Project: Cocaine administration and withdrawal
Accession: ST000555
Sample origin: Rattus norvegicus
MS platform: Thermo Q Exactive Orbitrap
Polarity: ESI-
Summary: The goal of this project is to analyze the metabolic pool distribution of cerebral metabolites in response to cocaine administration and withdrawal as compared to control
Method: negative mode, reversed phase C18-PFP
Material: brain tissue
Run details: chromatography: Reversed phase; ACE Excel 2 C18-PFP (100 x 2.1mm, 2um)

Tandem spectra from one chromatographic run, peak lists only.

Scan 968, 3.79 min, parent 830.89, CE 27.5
Strong, 30-100% at m/z 797.54 786.49 815.72 815.07.
Medium, 10-30% at m/z 796.91 819.76.
Weak, 0-10% at m/z 792.75 775.58 810.98 781.85 708.44 766.47 767.61.

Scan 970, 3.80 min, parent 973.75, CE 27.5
Strong, 30-100% at m/z 778.62 750.15.
Medium, 10-30% at m/z 714.71 873.72 779.69 743.06 751.09.
Weak, 0-10% at m/z 964.58 836.19 874.75 728.42 777.57 827.13 769.82 729.54 955.84 896.24 897.10 881.37 942.69 741.16 742.03 828.27 768.88 617.51.

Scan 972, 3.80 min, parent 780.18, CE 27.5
Strong, 30-100% at m/z 764.64 735.55 746.41.
Medium, 10-30% at m/z 768.82.
Weak, 0-10% at m/z 753.28 766.39 730.91 747.10 763.96 708.80 760.50 731.54 741.58 759.84.

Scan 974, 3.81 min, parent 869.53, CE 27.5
Strong, 30-100% at m/z 738.42 739.46.
Weak, 0-10% at m/z 694.50 618.35 659.28 522.40 528.37.

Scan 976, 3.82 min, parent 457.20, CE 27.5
Strong, 30-100% at m/z 345.16 377.21 375.23.
Medium, 10-30% at m/z 343.09 346.16 313.13 378.21 376.29.
Weak, 0-10% at m/z 311.09 299.14 314.18.

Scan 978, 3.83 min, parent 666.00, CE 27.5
Strong, 30-100% at m/z 632.41.
Weak, 0-10% at m/z 627.64 652.12 600.40 633.48 487.43 653.16.

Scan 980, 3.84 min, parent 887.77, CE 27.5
Strong, 30-100% at m/z 843.42 875.79.
Medium, 10-30% at m/z 869.64 844.14 825.33 487.15 826.12 865.78 870.63 837.29 795.15.
Weak, 0-10% at m/z 833.96 800.87 833.05 487.79 864.00 838.16 876.73 861.33 472.23 827.00 871.72 801.70 842.25 874.37 472.94 496.63 482.46.

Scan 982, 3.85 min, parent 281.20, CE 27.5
Strong, 30-100% at m/z 223.94.
Medium, 10-30% at m/z 225.07.
Weak, 0-10% at m/z 263.11 207.14 182.03 236.11.

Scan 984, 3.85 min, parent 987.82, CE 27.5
Strong, 30-100% at m/z 792.67 764.16 876.23 728.69 756.69.
Medium, 10-30% at m/z 887.92 791.61 793.61 965.86 765.04 850.20 783.71 969.73 877.16 757.62 841.72.
Weak, 0-10% at m/z 978.75 910.42 850.93 888.77 956.67 970.87 755.06 729.61 841.03 919.28 859.65 895.10.

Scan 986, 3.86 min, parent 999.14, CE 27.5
Strong, 30-100% at m/z 978.10 803.75 775.22 887.21.
Medium, 10-30% at m/z 969.07 663.05 986.82 982.82 802.67 976.91 875.97 860.58 905.02 980.90 739.64.
Weak, 0-10% at m/z 775.95 866.04 792.48 888.35 778.52 793.21 804.62 349.21 654.00 981.72 776.61 911.49 843.21.

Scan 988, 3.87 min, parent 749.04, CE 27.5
Strong, 30-100% at m/z 662.79 663.46.
Medium, 10-30% at m/z 715.14 648.10 441.78 715.90 664.67.
Weak, 0-10% at m/z 654.22 654.85 562.33 703.36 349.36 693.05 736.89 730.23 732.45 717.93 421.68 703.97 737.90 432.06 619.38 425.60 419.93 692.44 496.95 726.51 707.53.

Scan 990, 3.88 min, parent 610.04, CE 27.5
Strong, 30-100% at m/z 596.76 600.02 597.83 594.33 593.64.
Medium, 10-30% at m/z 591.32 595.10 588.20.
Weak, 0-10% at m/z 560.44 585.08 316.76 550.40 423.45 589.19 579.18 592.25 535.88 563.61 338.65 425.36 548.99 480.11 449.39 439.43 578.03 580.57 453.94.

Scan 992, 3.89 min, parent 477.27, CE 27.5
Strong, 30-100% at m/z 391.29 415.30 459.35.
Medium, 10-30% at m/z 392.34 416.38 460.41.
Weak, 0-10% at m/z 343.39.

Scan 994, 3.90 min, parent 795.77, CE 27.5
Strong, 30-100% at m/z 755.80 756.60 765.44 780.18 781.31 771.43 785.97 775.51.
Medium, 10-30% at m/z 715.14 741.08 783.26 742.14 778.72 784.16 776.21 759.84 473.87 727.22 717.05 769.69.
Weak, 0-10% at m/z 747.53 757.51 774.06 493.68 692.34 751.70 478.05 761.57.

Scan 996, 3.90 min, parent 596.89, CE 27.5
Strong, 30-100% at m/z 585.84 578.39.
Medium, 10-30% at m/z 584.75 581.43.
Weak, 0-10% at m/z 563.49 423.37 573.63 577.16 580.30 574.39 552.58 555.80 556.59 558.84 424.03 560.64.

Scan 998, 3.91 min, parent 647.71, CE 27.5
Strong, 30-100% at m/z 635.63 631.24.
Medium, 10-30% at m/z 614.41 607.03 628.13 636.57 609.48.
Weak, 0-10% at m/z 603.17 634.08 584.71 629.16 599.64 592.30 615.26 630.27 618.48 632.78 607.83 573.27 602.32 574.89 558.41 604.02.

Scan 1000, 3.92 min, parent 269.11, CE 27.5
Strong, 30-100% at m/z 225.07.

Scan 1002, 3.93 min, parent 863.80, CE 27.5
Strong, 30-100% at m/z 847.93 853.69.
Medium, 10-30% at m/z 837.86 841.68 844.28 843.54 809.32 851.71.
Weak, 0-10% at m/z 847.27 842.51 803.52 774.14 799.38 764.22 819.42 810.03 813.37 789.96 835.88 725.78 832.25 846.18 802.35 837.01 845.21 814.16 829.98 833.02.

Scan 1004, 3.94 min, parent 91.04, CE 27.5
Strong, 30-100% at m/z 90.98.
Weak, 0-10% at m/z 71.01 88.92 58.90.

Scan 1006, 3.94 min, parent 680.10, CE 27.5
Strong, 30-100% at m/z 669.19.
Medium, 10-30% at m/z 669.89 661.91.
Weak, 0-10% at m/z 664.86.

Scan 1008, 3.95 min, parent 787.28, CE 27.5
Strong, 30-100% at m/z 771.63 764.25 768.63 772.32 776.17 767.28 774.96.
Medium, 10-30% at m/z 761.07 765.08 769.31 742.90 773.35 753.35 759.90 770.63 756.92.
Weak, 0-10% at m/z 735.03 727.20 735.67 731.28 738.21 733.72 423.90 757.75 762.73 728.09 712.37 615.62.

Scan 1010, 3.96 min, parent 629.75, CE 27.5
Strong, 30-100% at m/z 596.90 613.86 614.76 617.62 602.85 616.83 619.89 611.39.
Medium, 10-30% at m/z 616.04 599.19 593.84 593.13 590.46.
Weak, 0-10% at m/z 588.06 618.84 560.71 578.58 580.31 550.66 620.81 608.82 554.34 594.53 591.39 555.79 423.29 366.28 423.89.

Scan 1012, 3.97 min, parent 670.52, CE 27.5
Strong, 30-100% at m/z 657.08 637.49 658.26 643.29 654.78 640.00 643.93.
Medium, 10-30% at m/z 660.50 482.42 631.23 651.43 618.61 653.43 631.97 633.95 366.44.
Weak, 0-10% at m/z 659.36 628.41 607.17 614.18 624.94 627.24 655.44 609.87 582.12 648.15 636.30 642.66.

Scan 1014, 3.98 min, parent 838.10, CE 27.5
Strong, 30-100% at m/z 825.95 822.99 821.64.
Medium, 10-30% at m/z 775.17 818.41 770.91 778.25 804.51 819.29 782.58.
Weak, 0-10% at m/z 797.45 799.99 768.10 810.46 741.70 805.92 805.23 815.01 823.93 800.69 789.31 826.98 796.67 792.64 813.53 749.34 774.01 763.35.

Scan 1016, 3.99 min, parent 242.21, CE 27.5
Strong, 30-100% at m/z 225.08 181.13.
Medium, 10-30% at m/z 226.19.
Weak, 0-10% at m/z 182.21 198.12.

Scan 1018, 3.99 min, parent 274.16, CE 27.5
Strong, 30-100% at m/z 230.12.
Medium, 10-30% at m/z 231.12 200.03.

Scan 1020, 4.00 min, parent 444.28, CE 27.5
Strong, 30-100% at m/z 426.18 400.33 315.30 401.44 314.23.
Medium, 10-30% at m/z 224.94 427.31 382.29 127.97 146.08.
Weak, 0-10% at m/z 181.01 399.16 425.09 316.28 356.32 226.00 357.37 304.15 271.28 194.11 297.18 338.03 329.97 404.41 421.22 294.05 428.17.

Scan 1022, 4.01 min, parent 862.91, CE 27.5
Strong, 30-100% at m/z 818.36 850.65 844.70.
Medium, 10-30% at m/z 819.08 766.34 788.23 840.26 839.35 487.17 836.12 775.50 851.44 487.85 845.73.
Weak, 0-10% at m/z 817.59 840.93 813.38 472.30 788.89 496.47 847.55 803.56 841.92 812.21 846.75 776.32 767.13 808.63.

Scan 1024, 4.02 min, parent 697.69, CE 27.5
Strong, 30-100% at m/z 664.48.
Weak, 0-10% at m/z 684.01 659.91 487.22 593.08 679.61 685.31 680.65 478.40 681.94 665.44 632.15.

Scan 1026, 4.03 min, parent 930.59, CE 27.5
Strong, 30-100% at m/z 886.29 889.70 912.47.
Medium, 10-30% at m/z 918.42 880.27 487.32 885.66 908.69.
Weak, 0-10% at m/z 843.29 890.92 914.50 837.62 876.10 907.78 913.52 915.33 472.38 904.01 779.25 892.56 496.14 488.18 919.35 833.56 906.43 898.75 881.09 399.92.

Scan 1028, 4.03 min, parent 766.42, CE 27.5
Strong, 30-100% at m/z 756.23 751.54 741.78 752.25 745.73 735.62 725.76 750.22.
Medium, 10-30% at m/z 744.77 726.43 746.67 742.58 729.93 687.31 736.42 697.11 721.84.
Weak, 0-10% at m/z 740.72 754.29 731.26 707.89 707.26 757.28 719.90 732.11 728.74 697.77 713.75.

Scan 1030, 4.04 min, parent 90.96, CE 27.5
Strong, 30-100% at m/z 90.95.
Weak, 0-10% at m/z 70.96 59.04 88.91.

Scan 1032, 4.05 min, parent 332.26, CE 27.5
Strong, 30-100% at m/z 245.07.
Medium, 10-30% at m/z 211.00.
Weak, 0-10% at m/z 246.20 167.11 119.97.

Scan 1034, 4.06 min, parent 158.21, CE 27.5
Strong, 30-100% at m/z 158.08.

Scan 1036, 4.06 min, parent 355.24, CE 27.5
Strong, 30-100% at m/z 311.17.
Medium, 10-30% at m/z 237.05.
Weak, 0-10% at m/z 240.07 267.14 193.13.

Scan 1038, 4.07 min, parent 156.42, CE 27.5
Strong, 30-100% at m/z 156.18.
Medium, 10-30% at m/z 155.18.

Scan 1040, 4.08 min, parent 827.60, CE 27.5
Strong, 30-100% at m/z 755.86 756.52 815.45.
Medium, 10-30% at m/z 779.20 740.84 811.40 503.66 741.80 493.74.
Weak, 0-10% at m/z 797.70 780.11 757.42 487.69 473.82 483.95 747.29 782.38 816.34 795.86 809.09 748.32 780.92 807.64 806.37 770.05 597.19 701.84 633.27.

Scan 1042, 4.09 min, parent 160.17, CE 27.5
Strong, 30-100% at m/z 159.09.
Medium, 10-30% at m/z 160.11.

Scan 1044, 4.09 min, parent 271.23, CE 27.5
Strong, 30-100% at m/z 253.14 209.12.
Medium, 10-30% at m/z 254.17 210.09.

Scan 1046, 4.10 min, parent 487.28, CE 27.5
Strong, 30-100% at m/z 469.39.
Medium, 10-30% at m/z 470.33.
Weak, 0-10% at m/z 167.24 454.13 426.24 425.38 432.40 478.01 362.32 443.13.

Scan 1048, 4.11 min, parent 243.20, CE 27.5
Strong, 30-100% at m/z 78.88.
Weak, 0-10% at m/z 224.77 198.17.

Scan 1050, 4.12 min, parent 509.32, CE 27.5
Strong, 30-100% at m/z 491.25 389.30.
Medium, 10-30% at m/z 492.28 473.26.
Weak, 0-10% at m/z 390.42 474.43 447.25.

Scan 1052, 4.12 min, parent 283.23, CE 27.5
Strong, 30-100% at m/z 221.20 265.18.
Medium, 10-30% at m/z 222.27.
Weak, 0-10% at m/z 266.29.

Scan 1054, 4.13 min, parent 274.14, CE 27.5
Strong, 30-100% at m/z 200.11.

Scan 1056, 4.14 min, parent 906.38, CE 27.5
Strong, 30-100% at m/z 890.51 884.49 880.55.
Medium, 10-30% at m/z 886.53 896.17 891.35 852.22.
Weak, 0-10% at m/z 782.60 797.74 881.24 896.83 509.33 885.39 894.18 806.55 842.22 889.40 807.32 887.35 888.42 822.50 875.87 862.20 846.00 768.08 878.27 809.40 846.72.

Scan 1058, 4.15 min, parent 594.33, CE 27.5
Strong, 30-100% at m/z 576.30 496.27 514.32 577.31.
Medium, 10-30% at m/z 497.24.
Weak, 0-10% at m/z 515.37 528.37.

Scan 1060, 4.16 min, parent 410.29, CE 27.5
Strong, 30-100% at m/z 392.25 281.15.
Medium, 10-30% at m/z 128.02 393.16 366.31 282.18.
Weak, 0-10% at m/z 367.31.

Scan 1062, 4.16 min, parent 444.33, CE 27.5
Strong, 30-100% at m/z 426.15 315.20 400.27 127.89 145.94.
Medium, 10-30% at m/z 427.12 271.20 316.27 401.40 314.24.
Weak, 0-10% at m/z 354.31 382.42 272.15 299.19 355.30 146.90.

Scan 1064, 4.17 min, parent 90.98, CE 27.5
Strong, 30-100% at m/z 90.94.
Weak, 0-10% at m/z 58.95 70.92 89.07.

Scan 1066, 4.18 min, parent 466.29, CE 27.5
Strong, 30-100% at m/z 448.24 167.92 299.16 422.17.
Medium, 10-30% at m/z 449.31 404.12 421.18.
Weak, 0-10% at m/z 300.12 379.40 168.98 447.14 423.21 275.81 378.32 337.41 267.25 303.12 149.99 360.29 335.25 361.36 436.32 372.36 433.19 189.25 247.04.

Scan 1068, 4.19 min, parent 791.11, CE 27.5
Strong, 30-100% at m/z 766.66 776.78.
Weak, 0-10% at m/z 770.79 776.10 760.71 771.90 774.93.
